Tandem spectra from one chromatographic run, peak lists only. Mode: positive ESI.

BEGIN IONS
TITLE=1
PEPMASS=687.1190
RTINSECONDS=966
405.167 100
606.510 88
END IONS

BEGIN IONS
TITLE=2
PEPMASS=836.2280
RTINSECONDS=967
101.095 28
264.105 28
281.048 56
281.063 100
283.050 28
284.056 59
344.001 27
355.056 32
355.070 98
356.078 34
357.064 42
357.078 86
411.244 31
507.088 61
556.972 37
578.136 31
681.949 36
682.153 35
701.484 52
723.012 27
789.542 32
795.548 50
END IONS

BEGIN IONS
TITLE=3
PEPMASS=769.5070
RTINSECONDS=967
310.017 8
437.419 17
497.516 8
510.898 7
579.550 7
656.618 7
695.876 9
724.594 10
756.234 7
769.497 100
END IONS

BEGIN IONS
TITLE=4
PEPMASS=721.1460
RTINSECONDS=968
179.074 7
225.265 6
309.286 11
311.310 6
324.973 5
326.142 6
362.976 7
491.461 6
520.357 5
555.220 10
566.813 18
623.500 7
633.902 6
675.433 5
680.967 7
721.156 100
END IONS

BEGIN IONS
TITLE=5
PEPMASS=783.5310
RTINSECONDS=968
95.089 67
117.096 54
140.064 46
343.207 44
424.261 37
531.353 39
563.387 48
702.940 46
726.630 44
740.617 37
755.466 61
756.504 37
783.539 100
END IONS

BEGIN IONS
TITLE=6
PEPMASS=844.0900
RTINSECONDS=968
323.105 4
343.152 5
350.217 6
370.317 8
526.837 9
573.484 6
621.503 5
645.457 4
686.796 4
760.958 5
762.962 6
824.526 6
844.090 100
END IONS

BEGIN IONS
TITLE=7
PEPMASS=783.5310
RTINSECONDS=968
297.233 64
319.189 73
496.124 61
517.921 82
535.727 55
641.565 100
712.213 61
717.952 70
731.467 55
738.459 61
739.233 61
766.536 61
END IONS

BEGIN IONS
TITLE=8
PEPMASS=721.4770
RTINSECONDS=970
107.965 38
285.189 100
345.171 40
362.207 38
374.141 62
422.956 45
423.707 40
443.037 51
554.984 66
591.375 87
667.265 100
684.184 77
694.161 38
END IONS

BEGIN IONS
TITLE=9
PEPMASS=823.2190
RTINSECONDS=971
286.205 6
323.048 5
358.954 5
427.233 8
739.086 11
765.471 7
776.865 5
823.222 100
END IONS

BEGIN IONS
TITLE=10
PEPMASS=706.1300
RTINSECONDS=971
224.976 15
275.082 16
275.139 27
310.831 25
355.885 15
411.242 15
461.886 22
472.363 14
487.999 15
526.994 18
527.297 24
663.453 15
681.328 17
686.780 34
687.782 14
689.592 16
689.690 18
696.119 18
706.135 100
END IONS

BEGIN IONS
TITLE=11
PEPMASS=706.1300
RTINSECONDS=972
74.093 56
107.969 56
117.089 66
123.941 56
216.928 66
233.171 59
283.266 59
333.180 78
349.220 59
383.088 78
410.263 94
428.045 75
465.503 66
508.395 62
511.882 72
518.903 100
573.103 69
608.380 62
637.432 56
647.366 91
686.783 72
687.455 66
END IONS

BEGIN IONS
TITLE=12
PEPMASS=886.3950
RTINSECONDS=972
292.191 35
441.958 49
539.916 32
601.027 32
614.780 46
638.396 35
659.517 37
692.969 32
802.910 37
818.958 32
846.507 42
855.382 100
857.535 49
END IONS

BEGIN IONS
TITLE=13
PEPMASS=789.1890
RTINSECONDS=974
115.075 2
307.927 2
358.730 4
361.208 3
398.974 2
459.974 2
466.052 2
486.345 2
568.847 2
587.594 2
606.945 3
619.413 2
669.951 2
706.956 3
708.870 2
720.486 2
742.668 2
751.575 2
769.897 2
770.270 10
781.546 2
789.197 100
END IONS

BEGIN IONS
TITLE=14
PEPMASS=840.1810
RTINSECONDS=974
198.148 39
214.154 68
226.075 31
231.198 42
249.192 32
252.903 51
273.187 100
289.178 34
293.201 34
295.028 32
301.215 34
355.059 51
437.275 44
579.223 37
586.089 34
629.368 34
652.391 36
707.469 36
729.491 36
783.566 32
784.466 41
800.992 46
END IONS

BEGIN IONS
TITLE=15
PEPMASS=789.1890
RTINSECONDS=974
87.044 52
353.236 45
414.159 43
486.033 66
500.584 52
682.977 55
704.624 84
705.613 55
708.487 41
753.661 52
775.029 41
783.202 100
END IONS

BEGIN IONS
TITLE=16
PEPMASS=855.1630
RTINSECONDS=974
212.218 6
233.193 15
287.042 5
361.226 5
470.152 5
541.141 5
573.661 5
581.472 4
583.881 9
600.885 5
703.952 5
724.459 5
832.872 16
833.232 4
855.164 100
END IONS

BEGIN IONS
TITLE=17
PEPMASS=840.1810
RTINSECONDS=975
59.050 6
83.066 5
115.112 7
117.091 5
173.151 11
221.092 7
243.170 6
345.028 9
429.280 5
454.326 10
489.269 6
607.371 5
639.410 7
653.973 7
717.526 5
729.524 6
785.496 6
786.540 5
816.786 22
840.192 100
END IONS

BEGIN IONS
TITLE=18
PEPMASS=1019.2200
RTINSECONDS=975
550.933 41
684.677 50
725.150 67
762.432 39
821.552 74
851.866 59
881.596 96
886.560 67
952.618 100
959.676 46
976.603 52
1012.644 46
1015.728 43
END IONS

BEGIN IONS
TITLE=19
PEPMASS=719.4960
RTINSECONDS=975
133.088 83
179.116 70
311.185 72
423.103 60
459.248 60
508.972 50
576.384 47
594.382 47
656.464 60
657.568 78
662.463 52
669.441 50
670.499 47
692.111 50
715.539 100
716.059 45
END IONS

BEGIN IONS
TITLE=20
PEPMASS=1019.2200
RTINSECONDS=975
661.884 73
665.822 41
680.884 49
723.190 37
728.539 39
753.411 39
765.586 43
771.338 45
851.556 100
900.500 49
982.685 53
END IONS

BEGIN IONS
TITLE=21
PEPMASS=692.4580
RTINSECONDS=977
62.033 7
203.022 6
218.085 6
235.088 8
261.021 5
359.039 5
429.026 5
430.280 8
505.342 6
565.624 11
586.448 6
643.854 4
678.453 14
692.466 100
END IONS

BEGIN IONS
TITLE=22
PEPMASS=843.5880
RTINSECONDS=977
279.233 4
299.067 4
333.218 13
349.257 4
447.302 5
587.626 4
666.478 4
674.455 4
688.044 4
730.318 6
770.987 6
776.957 14
783.494 6
790.542 9
843.583 100
END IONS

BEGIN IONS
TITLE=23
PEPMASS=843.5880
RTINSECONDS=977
391.171 3
438.727 3
452.274 3
518.993 4
531.301 3
639.917 4
687.451 3
766.764 5
784.526 6
809.477 3
825.797 3
843.587 100
END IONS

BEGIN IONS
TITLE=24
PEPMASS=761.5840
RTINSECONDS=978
138.140 6
198.008 5
227.127 5
485.079 5
594.995 6
616.145 5
621.421 5
694.497 5
732.533 5
761.586 100
END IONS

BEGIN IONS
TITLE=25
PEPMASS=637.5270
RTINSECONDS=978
339.146 6
409.260 13
417.077 7
569.363 7
574.573 10
609.410 6
620.605 8
637.534 100
END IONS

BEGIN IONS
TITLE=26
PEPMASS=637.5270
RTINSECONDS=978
175.039 83
272.952 100
287.020 72
370.966 62
441.173 76
449.358 97
455.218 83
597.461 62
END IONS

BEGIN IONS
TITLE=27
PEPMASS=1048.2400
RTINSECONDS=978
471.848 10
849.791 10
925.619 9
971.669 5
1026.684 12
1028.527 5
1048.225 100
END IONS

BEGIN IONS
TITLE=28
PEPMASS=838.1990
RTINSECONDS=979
206.013 3
231.190 2
236.940 2
268.991 2
282.041 2
337.016 2
355.083 2
357.076 4
358.092 2
359.062 2
360.075 3
584.876 3
636.384 2
757.718 6
788.358 2
808.985 2
817.006 3
828.508 2
838.201 100
END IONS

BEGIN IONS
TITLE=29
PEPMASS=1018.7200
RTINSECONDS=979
104.010 1
260.933 1
560.038 1
620.019 3
624.338 1
638.093 3
707.219 2
761.552 1
851.594 4
888.981 1
955.486 2
999.572 1
1018.711 100
END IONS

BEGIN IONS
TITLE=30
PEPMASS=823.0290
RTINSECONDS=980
90.982 35
262.917 28
311.299 27
373.260 22
537.302 22
550.944 24
585.856 28
621.390 21
686.788 21
697.056 24
723.874 22
738.483 27
740.978 34
743.880 28
791.800 100
807.887 22
END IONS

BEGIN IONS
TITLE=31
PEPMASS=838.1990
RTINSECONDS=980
154.074 4
221.073 4
221.114 4
261.204 3
266.992 2
275.171 4
291.214 2
356.284 3
358.068 2
388.242 6
391.188 4
417.273 5
431.238 4
465.333 3
537.383 3
581.131 2
776.656 2
797.947 3
801.615 2
828.544 3
838.193 100
END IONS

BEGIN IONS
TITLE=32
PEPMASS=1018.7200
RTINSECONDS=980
296.229 42
319.321 44
419.781 54
428.110 35
495.116 58
513.107 38
563.373 40
676.004 44
730.508 35
747.666 42
841.791 46
868.442 100
893.264 58
936.988 54
966.722 38
END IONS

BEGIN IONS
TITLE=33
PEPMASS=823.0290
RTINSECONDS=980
202.986 55
270.251 50
300.929 76
399.722 55
420.041 100
448.307 43
485.359 69
499.839 48
500.941 55
576.568 48
627.176 48
641.098 43
671.023 43
686.810 43
777.921 48
800.884 48
804.226 67
END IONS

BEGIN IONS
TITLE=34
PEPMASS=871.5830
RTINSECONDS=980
97.105 8
352.039 7
363.260 9
421.233 6
619.011 6
678.919 6
682.917 8
743.272 6
775.179 8
812.532 7
871.586 100
END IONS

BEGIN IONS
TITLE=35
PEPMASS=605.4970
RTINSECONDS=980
160.879 47
264.258 39
306.299 100
390.075 37
419.322 45
490.816 35
515.285 37
END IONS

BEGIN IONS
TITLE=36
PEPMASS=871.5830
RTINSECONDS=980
103.080 73
117.092 92
367.745 81
497.977 69
545.435 69
547.128 69
653.763 73
704.613 81
759.275 77
826.297 100
END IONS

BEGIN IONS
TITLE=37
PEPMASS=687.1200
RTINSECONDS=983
133.086 25
269.167 24
353.214 100
387.049 67
412.885 46
433.086 24
439.780 22
472.355 33
551.334 29
632.476 21
646.541 28
647.123 25
652.569 35
669.491 21
END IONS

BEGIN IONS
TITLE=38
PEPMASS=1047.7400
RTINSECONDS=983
193.066 92
217.944 100
367.276 80
731.632 96
740.527 76
951.965 72
1004.807 84
1046.228 84
END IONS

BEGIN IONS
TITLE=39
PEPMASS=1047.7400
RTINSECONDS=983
689.387 97
827.662 51
887.707 54
914.974 92
963.022 100
END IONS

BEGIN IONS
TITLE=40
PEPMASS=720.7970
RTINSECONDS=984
255.117 67
298.747 85
327.945 67
397.272 70
445.190 74
449.973 100
452.968 67
491.823 67
612.935 93
702.427 96
END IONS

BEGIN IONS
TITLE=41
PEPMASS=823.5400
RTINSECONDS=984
117.092 40
314.110 31
475.030 35
532.015 100
603.540 40
676.946 31
706.157 68
711.584 32
728.493 44
765.460 32
782.540 29
787.661 32
802.763 42
808.281 40
820.243 32
END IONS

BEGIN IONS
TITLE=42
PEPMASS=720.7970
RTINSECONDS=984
145.087 62
338.349 56
486.787 62
500.079 46
506.153 51
507.332 82
533.316 49
544.975 100
605.986 62
720.789 56
END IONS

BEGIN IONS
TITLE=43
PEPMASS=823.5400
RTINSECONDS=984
242.906 32
312.922 33
526.353 43
620.913 33
622.473 100
634.159 62
658.629 32
707.446 38
719.845 68
755.917 30
781.537 38
810.513 41
END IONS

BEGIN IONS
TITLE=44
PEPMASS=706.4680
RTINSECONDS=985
75.093 1
203.073 1
265.102 1
292.297 1
362.161 1
369.373 1
403.230 1
432.396 1
445.950 1
474.837 1
517.121 1
552.319 1
589.409 1
607.397 2
619.384 1
621.975 1
624.951 1
633.423 1
661.404 1
678.418 1
702.239 1
706.477 100
END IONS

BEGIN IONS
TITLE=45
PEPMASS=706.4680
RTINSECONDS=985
183.205 1
345.088 1
440.323 1
449.102 1
458.320 1
462.733 1
508.341 1
561.333 2
564.210 1
607.403 1
621.408 1
634.384 2
646.138 1
657.128 1
664.476 1
670.498 1
694.231 1
706.478 100
END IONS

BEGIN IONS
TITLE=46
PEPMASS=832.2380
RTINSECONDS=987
221.085 12
281.045 7
281.055 20
282.050 4
283.048 2
341.016 3
355.068 100
355.080 31
356.063 18
356.079 9
357.067 3
415.027 4
429.090 19
430.092 4
503.098 3
503.120 3
504.109 6
577.121 4
832.243 14
END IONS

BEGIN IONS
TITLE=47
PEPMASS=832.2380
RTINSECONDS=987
221.083 13
222.086 3
281.050 20
341.020 2
355.070 100
356.061 10
356.078 14
357.079 3
369.123 2
415.043 4
429.090 9
503.113 15
504.110 4
577.118 6
578.124 3
633.836 2
832.248 17
END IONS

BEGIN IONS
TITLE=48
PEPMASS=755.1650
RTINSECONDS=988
124.091 8
189.046 6
226.950 5
395.166 6
404.867 6
435.906 6
494.484 5
494.944 5
585.641 7
619.404 9
659.422 7
714.518 8
728.474 12
755.173 100
END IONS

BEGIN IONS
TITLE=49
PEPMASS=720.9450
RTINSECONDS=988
152.113 53
314.990 53
323.962 59
431.032 85
499.921 68
572.163 100
587.009 79
693.463 62
702.641 56
718.259 59
END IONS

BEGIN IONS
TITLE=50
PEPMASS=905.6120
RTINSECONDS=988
246.121 22
355.076 15
362.921 10
498.905 23
498.943 11
588.031 12
634.876 17
687.794 11
701.797 10
803.285 12
838.234 14
839.202 14
864.856 12
880.015 13
882.094 17
886.642 11
889.206 11
905.612 100
END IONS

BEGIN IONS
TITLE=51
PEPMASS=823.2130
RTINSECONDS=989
226.948 12
365.183 22
413.240 12
447.909 12
477.030 12
551.486 12
560.905 30
621.428 12
642.964 14
747.075 13
759.717 15
801.992 24
818.540 15
823.204 100
END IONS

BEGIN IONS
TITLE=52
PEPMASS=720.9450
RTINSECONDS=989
158.961 53
237.068 63
363.945 100
364.966 50
371.100 47
381.091 82
410.322 61
451.250 50
491.352 47
539.903 66
586.133 47
608.011 55
608.908 89
680.006 53
680.640 50
703.711 47
720.937 53
END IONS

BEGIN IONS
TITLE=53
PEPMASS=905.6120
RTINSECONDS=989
226.952 14
303.989 15
362.912 15
457.850 14
472.152 15
492.285 14
498.910 20
503.121 14
558.857 18
605.802 14
631.416 18
644.088 16
741.850 14
752.948 17
765.134 15
784.028 21
800.947 16
826.952 16
838.195 31
839.206 16
877.623 26
905.600 100
END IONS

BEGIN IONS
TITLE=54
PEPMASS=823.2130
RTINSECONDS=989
535.854 52
544.091 45
548.898 36
555.062 36
618.938 41
635.449 57
667.869 34
673.997 45
679.593 38
696.948 34
762.062 38
764.491 36
803.050 100
END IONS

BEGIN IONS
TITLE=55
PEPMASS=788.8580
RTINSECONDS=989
437.959 14
447.904 10
448.915 22
449.068 16
518.912 12
561.280 10
589.476 9
622.769 11
636.975 11
695.105 14
699.946 10
729.578 10
732.143 14
740.877 37
748.581 12
748.968 9
769.488 12
770.179 11
771.328 9
772.538 36
788.848 100
END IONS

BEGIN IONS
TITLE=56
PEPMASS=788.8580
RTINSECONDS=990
226.949 27
227.960 32
244.937 30
299.943 61
352.908 27
363.082 25
368.286 34
447.886 25
448.899 28
516.815 32
517.062 42
593.945 54
607.075 32
652.926 37
663.193 28
700.837 49
706.472 46
721.851 100
727.559 35
761.589 25
785.099 25
END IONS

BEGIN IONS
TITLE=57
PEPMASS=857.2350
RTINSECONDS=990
448.921 9
465.303 7
468.959 6
493.910 5
516.990 8
578.393 6
653.017 15
659.889 26
669.088 5
743.283 6
754.510 12
777.899 7
789.297 12
812.823 4
834.916 5
835.415 6
838.926 5
857.239 100
END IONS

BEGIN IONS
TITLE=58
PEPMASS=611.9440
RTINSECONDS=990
197.977 100
242.005 74
358.064 65
412.679 81
471.688 58
512.395 58
560.200 58
566.376 65
571.381 81
585.388 61
606.651 97
END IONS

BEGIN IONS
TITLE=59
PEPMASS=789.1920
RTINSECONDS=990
164.140 5
226.949 3
243.952 4
379.919 6
433.060 3
440.406 5
449.891 3
536.438 3
608.934 4
626.372 3
703.537 5
706.470 4
721.508 3
747.528 4
767.502 5
777.209 3
778.026 4
789.195 100
END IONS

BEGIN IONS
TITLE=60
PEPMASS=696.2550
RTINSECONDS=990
175.032 47
339.022 68
357.200 100
371.878 53
430.411 53
435.057 55
436.215 66
463.905 95
518.080 58
559.660 89
598.502 47
624.519 53
651.332 55
END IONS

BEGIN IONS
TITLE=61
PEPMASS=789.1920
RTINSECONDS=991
167.142 4
226.954 5
281.015 6
317.175 3
375.244 3
449.904 3
464.911 4
482.188 3
536.336 3
549.816 3
559.335 3
587.018 3
601.178 4
702.880 4
706.479 15
708.983 3
733.473 3
754.963 4
755.037 3
769.513 3
770.177 3
789.199 100
END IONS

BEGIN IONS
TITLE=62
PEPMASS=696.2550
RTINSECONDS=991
136.070 91
137.100 55
198.138 55
315.190 100
324.987 58
364.141 55
476.941 67
494.034 64
518.961 70
542.984 64
621.591 55
664.195 67
694.546 58
END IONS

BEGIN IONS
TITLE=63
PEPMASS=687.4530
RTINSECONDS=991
158.971 4
176.913 8
243.938 5
333.051 6
363.924 6
363.940 9
393.792 4
448.995 4
457.242 6
510.932 4
551.056 4
563.336 4
611.384 5
637.664 6
660.401 9
683.447 6
687.458 100
END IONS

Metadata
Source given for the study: cover crops
Preparation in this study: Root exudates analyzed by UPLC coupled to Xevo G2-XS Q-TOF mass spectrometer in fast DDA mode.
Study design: Root exudates of about 19 cover crop species were profiled by untapped LC-MS/MS in data-dependent acquisition mode. Each species has about three replicates, alongside pooled QC and blank samples. The design supports comparing exudate profiles between species.
Sample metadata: material: root exudate
Dataset: CoverCrop RootExudates LCMS/MS DDA
Keywords: cover crops
